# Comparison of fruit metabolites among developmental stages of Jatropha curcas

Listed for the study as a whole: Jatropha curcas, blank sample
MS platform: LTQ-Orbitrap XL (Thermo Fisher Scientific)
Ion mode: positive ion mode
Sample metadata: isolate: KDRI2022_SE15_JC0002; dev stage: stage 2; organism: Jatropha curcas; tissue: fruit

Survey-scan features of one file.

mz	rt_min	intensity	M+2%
102.091	39.03	2.1e6	-
295.227	39.30	3.6e6	1
313.237	39.30	1.9e6	2
102.091	39.45	1.9e6	-
293.211	39.57	7.3e6	2
333.203	39.57	2.3e6	1
311.221	39.57	1.6e6	1
328.248	39.57	9.2e5	2
275.200	39.57	9.1e5	2
102.091	39.64	2.1e6	-
102.091	40.04	2.3e6	-
315.195	40.10	7.8e5	2
102.091	40.13	2.0e6	-
864.555	40.18	7.6e6	13
886.537	40.18	1.6e6	11
881.582	40.18	1.3e6	12
102.091	40.30	2.1e6	-
102.091	40.42	1.9e6	-
102.091	40.51	2.0e6	-
478.293	40.54	5.8e6	3
518.324	40.69	5.1e6	4
102.091	40.69	2.2e6	-
353.268	40.83	1.6e6	3
102.091	40.83	1.6e6	-
102.091	40.93	1.8e6	-
102.091	41.05	2.0e6	-
295.227	41.20	3.4e6	2
313.237	41.20	9.6e5	2
335.219	41.20	8.7e5	2
102.091	41.23	1.9e6	-
478.293	41.35	9.4e5	3
522.283	41.51	1.6e6	4
102.091	41.54	1.7e6	-
607.397	41.60	7.4e5	6
293.211	41.63	4.0e7	2
315.193	41.63	1.2e6	2
518.324	41.63	8.2e5	4
275.201	41.63	7.5e5	-
102.091	41.69	1.4e6	-
102.091	41.77	1.8e6	-
277.216	41.83	5.0e6	2
553.425	41.83	1.3e6	7
102.091	42.04	1.7e6	-
810.415	42.10	2.3e6	-
102.091	42.10	1.9e6	-
351.253	42.13	8.0e5	-
278.219	42.13	7.5e5	-
102.091	42.44	1.8e6	-
485.287	42.53	1.3e6	2
102.091	42.57	1.9e6	-
102.091	42.79	1.9e6	-
102.091	42.89	1.5e6	-
102.091	43.41	1.7e6	-
102.091	43.50	1.5e6	-
293.211	43.53	4.6e6	1
102.091	43.59	1.4e6	-
347.219	43.64	7.7e5	1
102.091	43.67	1.7e6	-
279.232	43.95	1.5e6	1
102.091	44.19	1.6e6	-
454.293	44.22	1.2e6	2
102.091	44.47	1.6e6	-
102.091	44.69	1.6e6	-
102.092	44.96	1.2e6	-
102.091	45.03	1.4e6	-
520.340	45.23	3.7e6	4
295.227	45.23	1.5e6	-
540.612	45.47	9.6e5	-
102.091	45.62	1.4e6	-
295.227	45.68	1.9e6	2
102.091	45.77	1.4e6	-
102.091	46.11	1.2e6	-
540.947	46.11	8.7e5	-
393.240	46.71	7.6e5	2
102.091	46.92	1.1e6	-
102.092	46.98	9.2e5	-
433.235	47.13	5.6e6	2
865.463	47.13	1.3e6	12
415.225	47.13	8.0e5	2
102.091	47.17	1.0e6	-
102.091	47.27	1.1e6	-
349.274	47.68	1.2e6	3
353.269	47.71	2.0e6	2
335.258	47.71	1.8e6	2
102.091	47.71	1.0e6	-
102.091	48.05	9.7e5	-
102.091	48.33	8.6e5	-
102.091	48.83	7.7e5	-
337.274	50.24	1.4e6	2
609.281	50.47	3.1e6	7
607.292	50.70	4.2e6	8
338.342	51.35	7.7e6	2
1123.679	52.79	1.1e6	24
235.181	54.93	1.2e7	1
376.038	54.93	4.7e6	96
380.033	54.93	1.4e6	-
593.276	55.31	4.5e6	7
